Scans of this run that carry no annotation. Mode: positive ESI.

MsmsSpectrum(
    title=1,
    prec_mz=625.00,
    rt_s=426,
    mz=[222.128, 254.206, 266.191, 268.206, 272.237, 280.205, 282.221, 284.238, 286.253, 298.253],
    intensity=[50, 100, 47, 65, 51, 49, 46, 80, 81, 42]
)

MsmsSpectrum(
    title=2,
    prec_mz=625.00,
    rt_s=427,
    mz=[222.128, 254.211, 255.214, 266.191, 268.207, 272.238, 280.206, 284.238, 286.253, 298.253],
    intensity=[20, 100, 16, 13, 20, 17, 16, 25, 29, 13]
)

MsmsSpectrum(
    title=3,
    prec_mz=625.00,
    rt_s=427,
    mz=[154.123, 222.128, 254.211, 255.214, 268.206, 272.237, 280.206, 284.237, 286.253, 418.332],
    intensity=[6, 9, 100, 17, 8, 6, 7, 10, 13, 13]
)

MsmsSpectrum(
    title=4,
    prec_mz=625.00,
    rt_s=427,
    mz=[154.123, 172.133, 222.128, 236.144, 254.212, 255.215, 268.207, 284.238, 286.253, 418.332],
    intensity=[7, 5, 7, 6, 100, 17, 6, 7, 11, 14]
)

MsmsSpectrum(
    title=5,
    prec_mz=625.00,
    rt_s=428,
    mz=[154.123, 222.128, 236.144, 254.212, 255.215, 268.206, 280.206, 284.237, 286.253, 418.332],
    intensity=[6, 6, 6, 100, 18, 7, 5, 7, 11, 14]
)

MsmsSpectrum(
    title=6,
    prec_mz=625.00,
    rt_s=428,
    mz=[236.143, 254.211, 255.214, 268.206, 272.238, 280.206, 284.237, 286.253, 298.253, 418.332],
    intensity=[7, 100, 17, 9, 6, 7, 11, 15, 8, 14]
)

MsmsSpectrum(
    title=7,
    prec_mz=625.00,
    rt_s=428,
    mz=[254.211, 255.214, 256.264, 268.206, 272.238, 280.206, 284.237, 286.253, 298.253, 418.332],
    intensity=[100, 17, 14, 17, 12, 14, 19, 28, 16, 13]
)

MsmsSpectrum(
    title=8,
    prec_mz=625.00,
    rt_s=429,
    mz=[250.160, 254.209, 256.264, 266.191, 268.206, 280.206, 282.222, 284.237, 286.253, 298.253],
    intensity=[26, 100, 46, 25, 33, 29, 25, 39, 57, 31]
)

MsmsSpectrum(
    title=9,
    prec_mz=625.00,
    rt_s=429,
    mz=[250.159, 254.203, 256.264, 266.191, 268.206, 280.206, 282.222, 284.238, 286.253, 298.253],
    intensity=[44, 100, 91, 44, 58, 54, 49, 70, 100, 57]
)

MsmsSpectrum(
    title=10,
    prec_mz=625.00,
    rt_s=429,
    mz=[254.194, 256.264, 266.191, 268.206, 272.237, 280.206, 282.221, 284.237, 286.253, 298.253],
    intensity=[73, 68, 41, 54, 39, 54, 49, 68, 100, 57]
)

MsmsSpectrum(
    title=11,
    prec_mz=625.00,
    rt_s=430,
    mz=[254.192, 266.191, 268.206, 272.237, 280.206, 282.221, 284.237, 286.253, 296.331, 298.253],
    intensity=[84, 41, 65, 42, 62, 51, 72, 100, 71, 61]
)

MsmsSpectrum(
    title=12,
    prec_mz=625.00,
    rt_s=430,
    mz=[254.191, 268.206, 272.238, 280.206, 282.221, 284.237, 286.253, 296.331, 298.253, 313.358],
    intensity=[46, 38, 24, 32, 29, 39, 57, 100, 35, 23]
)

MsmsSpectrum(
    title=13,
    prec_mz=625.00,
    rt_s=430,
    mz=[254.191, 268.206, 280.206, 282.221, 284.238, 286.253, 296.331, 297.335, 298.253, 313.358],
    intensity=[26, 27, 20, 19, 27, 37, 100, 20, 25, 25]
)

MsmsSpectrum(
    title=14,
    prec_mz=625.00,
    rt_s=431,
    mz=[254.191, 268.206, 280.206, 282.221, 284.237, 286.253, 296.332, 297.335, 298.253, 313.358],
    intensity=[19, 25, 19, 17, 24, 34, 100, 20, 25, 25]
)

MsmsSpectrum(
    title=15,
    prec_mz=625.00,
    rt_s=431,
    mz=[268.206, 280.206, 282.221, 284.237, 286.253, 296.331, 297.334, 298.253, 313.358, 353.157],
    intensity=[30, 22, 19, 29, 42, 100, 20, 31, 26, 18]
)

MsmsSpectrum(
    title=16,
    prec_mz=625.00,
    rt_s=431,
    mz=[268.206, 272.238, 280.206, 282.221, 284.237, 286.253, 296.331, 298.253, 313.358, 353.157],
    intensity=[37, 22, 30, 26, 39, 60, 100, 42, 23, 29]
)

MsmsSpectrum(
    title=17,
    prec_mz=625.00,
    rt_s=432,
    mz=[214.253, 268.206, 272.238, 280.206, 282.221, 284.237, 286.253, 296.331, 298.253, 353.156],
    intensity=[56, 53, 34, 45, 36, 56, 100, 94, 63, 42]
)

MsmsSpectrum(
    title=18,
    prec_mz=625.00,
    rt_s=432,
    mz=[214.253, 266.191, 268.206, 272.238, 280.206, 282.221, 284.237, 286.253, 296.331, 298.253],
    intensity=[70, 33, 45, 30, 41, 33, 51, 100, 55, 62]
)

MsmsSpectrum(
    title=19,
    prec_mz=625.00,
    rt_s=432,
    mz=[214.253, 266.190, 268.206, 280.206, 282.221, 284.237, 286.253, 296.237, 296.331, 298.253],
    intensity=[70, 34, 40, 42, 31, 51, 100, 32, 33, 64]
)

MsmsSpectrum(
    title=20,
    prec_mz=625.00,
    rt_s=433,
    mz=[214.253, 254.190, 266.191, 268.206, 272.238, 280.206, 284.237, 286.253, 296.237, 298.253],
    intensity=[47, 31, 33, 37, 29, 41, 48, 100, 32, 71]
)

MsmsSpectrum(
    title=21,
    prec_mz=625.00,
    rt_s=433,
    mz=[254.191, 266.191, 268.206, 280.206, 282.222, 284.237, 286.253, 298.253, 443.168, 513.267],
    intensity=[41, 32, 38, 41, 29, 48, 100, 77, 45, 42]
)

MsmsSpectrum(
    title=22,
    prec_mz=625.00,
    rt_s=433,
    mz=[254.190, 266.191, 268.206, 280.206, 282.222, 284.237, 286.253, 298.253, 443.167, 513.267],
    intensity=[53, 30, 46, 45, 29, 47, 100, 81, 66, 49]
)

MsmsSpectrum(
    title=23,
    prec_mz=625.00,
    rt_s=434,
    mz=[254.190, 266.191, 268.207, 280.206, 282.221, 284.237, 286.253, 298.253, 443.167, 513.267],
    intensity=[66, 31, 54, 49, 30, 48, 100, 81, 70, 43]
)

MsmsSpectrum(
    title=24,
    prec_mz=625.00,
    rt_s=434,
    mz=[254.191, 266.192, 268.206, 280.206, 284.237, 286.253, 298.253, 299.183, 443.168, 453.244],
    intensity=[71, 34, 54, 49, 49, 100, 75, 41, 44, 37]
)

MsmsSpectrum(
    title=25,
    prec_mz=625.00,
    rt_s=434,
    mz=[254.191, 266.192, 268.206, 280.206, 282.221, 284.237, 286.253, 298.253, 299.183, 453.245],
    intensity=[75, 35, 53, 44, 36, 46, 100, 73, 60, 35]
)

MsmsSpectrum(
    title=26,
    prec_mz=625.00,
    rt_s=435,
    mz=[236.143, 254.191, 266.192, 268.206, 280.206, 282.222, 284.237, 286.253, 298.253, 299.183],
    intensity=[31, 73, 36, 47, 38, 36, 44, 100, 69, 61]
)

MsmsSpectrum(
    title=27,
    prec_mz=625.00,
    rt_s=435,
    mz=[236.144, 254.190, 266.191, 268.206, 280.206, 282.221, 284.237, 286.253, 298.253, 299.183],
    intensity=[43, 80, 34, 45, 35, 38, 45, 100, 68, 56]
)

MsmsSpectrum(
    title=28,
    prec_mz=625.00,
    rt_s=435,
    mz=[236.143, 254.191, 266.191, 268.206, 280.206, 282.221, 284.237, 286.253, 298.253, 299.183],
    intensity=[51, 91, 35, 40, 36, 35, 43, 100, 69, 36]
)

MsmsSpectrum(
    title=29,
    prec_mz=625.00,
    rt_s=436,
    mz=[228.269, 236.144, 254.191, 266.191, 268.206, 280.206, 284.237, 286.253, 298.253, 485.286],
    intensity=[42, 69, 98, 40, 40, 42, 46, 100, 75, 78]
)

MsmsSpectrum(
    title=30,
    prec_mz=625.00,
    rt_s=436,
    mz=[236.143, 254.191, 266.191, 280.206, 284.238, 286.253, 298.253, 485.287, 486.291, 569.257],
    intensity=[32, 37, 19, 18, 19, 44, 33, 100, 29, 26]
)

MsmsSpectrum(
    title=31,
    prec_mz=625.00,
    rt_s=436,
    mz=[236.143, 254.191, 266.190, 268.206, 280.206, 286.253, 298.253, 485.286, 486.290, 569.256],
    intensity=[16, 15, 12, 10, 10, 22, 18, 100, 29, 16]
)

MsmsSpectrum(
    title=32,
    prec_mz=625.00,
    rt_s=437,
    mz=[236.144, 254.190, 266.190, 268.206, 280.206, 286.253, 298.253, 485.287, 486.291, 569.257],
    intensity=[9, 8, 9, 8, 7, 16, 13, 100, 28, 9]
)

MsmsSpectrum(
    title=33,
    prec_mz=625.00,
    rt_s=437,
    mz=[219.187, 266.191, 268.206, 280.206, 282.222, 284.237, 286.253, 298.253, 485.287, 486.291],
    intensity=[9, 10, 8, 7, 7, 7, 17, 14, 100, 28]
)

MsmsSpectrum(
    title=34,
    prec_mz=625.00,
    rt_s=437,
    mz=[219.187, 266.190, 268.206, 280.206, 282.221, 284.237, 286.253, 298.253, 485.287, 486.290],
    intensity=[11, 12, 10, 9, 9, 10, 25, 20, 100, 28]
)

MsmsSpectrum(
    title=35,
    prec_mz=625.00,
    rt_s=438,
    mz=[219.187, 266.191, 268.206, 280.206, 282.222, 284.238, 286.253, 298.253, 485.287, 486.291],
    intensity=[13, 18, 18, 15, 14, 16, 46, 35, 100, 27]
)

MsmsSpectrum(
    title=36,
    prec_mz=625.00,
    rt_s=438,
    mz=[254.190, 266.191, 268.206, 280.207, 282.222, 284.237, 286.253, 298.253, 485.287, 486.291],
    intensity=[23, 36, 36, 32, 29, 33, 99, 74, 100, 27]
)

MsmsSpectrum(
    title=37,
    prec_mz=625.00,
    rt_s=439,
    mz=[232.169, 266.191, 268.206, 280.206, 282.222, 284.237, 286.253, 298.253, 485.286, 505.334],
    intensity=[52, 31, 34, 32, 30, 33, 100, 75, 37, 25]
)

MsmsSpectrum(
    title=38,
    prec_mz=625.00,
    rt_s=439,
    mz=[232.170, 250.216, 266.191, 268.207, 280.206, 282.222, 284.238, 286.253, 298.253, 505.334],
    intensity=[82, 21, 30, 34, 33, 31, 33, 100, 76, 32]
)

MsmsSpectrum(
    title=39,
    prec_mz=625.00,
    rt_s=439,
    mz=[232.170, 250.217, 266.191, 268.206, 280.206, 282.222, 284.237, 286.253, 298.253, 505.334],
    intensity=[93, 27, 29, 36, 37, 31, 34, 100, 78, 38]
)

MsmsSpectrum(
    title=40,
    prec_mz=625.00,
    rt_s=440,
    mz=[232.170, 250.216, 266.191, 268.206, 280.206, 282.221, 284.237, 286.253, 298.253, 505.334],
    intensity=[75, 27, 28, 39, 38, 32, 32, 100, 78, 48]
)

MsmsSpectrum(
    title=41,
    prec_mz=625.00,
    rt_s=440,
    mz=[232.169, 266.191, 268.206, 280.206, 282.222, 284.237, 286.253, 298.253, 300.268, 505.334],
    intensity=[45, 28, 44, 40, 33, 35, 100, 88, 31, 57]
)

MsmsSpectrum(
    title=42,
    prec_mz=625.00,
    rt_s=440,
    mz=[266.191, 268.206, 270.222, 280.206, 282.222, 284.237, 286.253, 298.253, 300.268, 505.335],
    intensity=[30, 49, 33, 46, 34, 35, 100, 95, 47, 72]
)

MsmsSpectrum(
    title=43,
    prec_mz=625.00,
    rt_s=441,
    mz=[232.170, 268.206, 270.222, 280.206, 282.221, 284.237, 286.253, 298.253, 300.268, 505.334],
    intensity=[31, 53, 35, 46, 34, 35, 100, 94, 65, 83]
)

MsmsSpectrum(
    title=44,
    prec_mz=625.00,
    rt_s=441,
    mz=[232.170, 268.206, 270.222, 280.206, 282.221, 284.237, 286.254, 298.253, 300.268, 505.335],
    intensity=[64, 52, 39, 44, 35, 33, 100, 90, 72, 92]
)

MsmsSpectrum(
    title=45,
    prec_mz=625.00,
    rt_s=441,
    mz=[232.170, 268.207, 270.222, 280.206, 282.222, 286.253, 298.253, 300.268, 436.209, 505.335],
    intensity=[100, 47, 38, 42, 34, 94, 87, 67, 34, 95]
)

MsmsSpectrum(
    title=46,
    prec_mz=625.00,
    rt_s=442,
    mz=[232.170, 268.206, 270.222, 280.206, 282.221, 286.253, 298.253, 300.269, 436.209, 505.334],
    intensity=[100, 37, 30, 33, 29, 76, 68, 46, 58, 81]
)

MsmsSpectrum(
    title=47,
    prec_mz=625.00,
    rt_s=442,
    mz=[232.170, 268.206, 270.221, 280.206, 282.221, 286.253, 298.253, 300.268, 436.209, 505.334],
    intensity=[100, 42, 33, 38, 37, 91, 79, 45, 96, 100]
)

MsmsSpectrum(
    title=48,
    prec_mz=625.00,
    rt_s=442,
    mz=[232.170, 268.206, 280.206, 286.253, 298.253, 300.268, 322.347, 436.209, 505.334, 511.157],
    intensity=[59, 39, 35, 86, 75, 40, 38, 98, 100, 41]
)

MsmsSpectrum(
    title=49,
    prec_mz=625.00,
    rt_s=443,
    mz=[241.170, 268.206, 280.206, 286.253, 298.253, 300.268, 322.347, 436.209, 505.334, 511.157],
    intensity=[36, 40, 35, 86, 76, 43, 48, 78, 100, 45]
)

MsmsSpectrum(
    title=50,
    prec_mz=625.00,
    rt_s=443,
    mz=[241.170, 268.206, 280.206, 286.253, 298.253, 300.269, 322.347, 436.209, 505.335, 511.158],
    intensity=[35, 43, 34, 88, 77, 42, 50, 49, 100, 36]
)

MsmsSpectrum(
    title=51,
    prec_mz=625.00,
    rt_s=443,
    mz=[250.159, 268.206, 280.206, 282.222, 284.237, 286.253, 298.253, 300.269, 322.347, 505.334],
    intensity=[30, 45, 39, 33, 31, 90, 77, 41, 43, 100]
)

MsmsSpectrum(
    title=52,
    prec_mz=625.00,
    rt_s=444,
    mz=[222.128, 250.159, 268.208, 270.221, 280.206, 282.221, 286.253, 298.253, 300.269, 505.334],
    intensity=[40, 39, 55, 33, 42, 35, 99, 84, 41, 100]
)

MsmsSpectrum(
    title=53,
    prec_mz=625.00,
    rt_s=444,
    mz=[222.128, 250.160, 268.214, 270.222, 280.206, 282.222, 286.253, 298.253, 300.268, 505.334],
    intensity=[62, 39, 82, 36, 48, 38, 100, 88, 42, 93]
)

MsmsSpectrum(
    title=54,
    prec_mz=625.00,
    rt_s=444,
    mz=[222.128, 268.219, 270.222, 280.207, 282.222, 284.237, 286.253, 298.253, 300.269, 505.335],
    intensity=[66, 100, 28, 41, 30, 29, 82, 74, 36, 71]
)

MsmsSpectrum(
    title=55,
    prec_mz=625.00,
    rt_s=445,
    mz=[222.128, 268.220, 280.206, 282.221, 284.237, 286.253, 298.253, 300.268, 505.334, 511.158],
    intensity=[64, 100, 34, 25, 25, 67, 63, 31, 54, 23]
)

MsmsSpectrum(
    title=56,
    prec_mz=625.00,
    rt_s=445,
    mz=[222.128, 250.216, 268.220, 280.207, 282.221, 286.253, 298.253, 300.268, 505.334, 511.158],
    intensity=[72, 27, 100, 38, 28, 77, 71, 38, 51, 39]
)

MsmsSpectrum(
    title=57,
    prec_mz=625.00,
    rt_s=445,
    mz=[222.128, 250.216, 268.216, 280.206, 282.221, 286.253, 298.253, 300.268, 505.334, 511.158],
    intensity=[75, 99, 100, 46, 36, 99, 88, 53, 52, 60]
)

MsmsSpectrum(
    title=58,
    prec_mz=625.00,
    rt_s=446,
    mz=[222.128, 250.217, 268.212, 280.206, 282.221, 286.253, 298.253, 300.268, 505.333, 511.157],
    intensity=[34, 100, 40, 24, 21, 55, 52, 33, 24, 37]
)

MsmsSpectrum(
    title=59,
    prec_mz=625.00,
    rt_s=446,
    mz=[222.128, 250.217, 268.208, 280.206, 282.221, 286.253, 298.253, 300.268, 333.253, 511.158],
    intensity=[18, 100, 26, 19, 17, 46, 43, 29, 18, 26]
)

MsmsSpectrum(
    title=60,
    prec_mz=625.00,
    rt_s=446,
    mz=[250.217, 256.207, 268.207, 280.207, 284.237, 286.253, 298.253, 300.268, 333.254, 511.157],
    intensity=[100, 22, 25, 23, 20, 53, 49, 31, 24, 24]
)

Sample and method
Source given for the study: cover crops
Method: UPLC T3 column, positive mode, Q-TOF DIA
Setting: hydroponic
Material: root exudate
Title: CoverCrop RootExudates LCMS/MS DIA
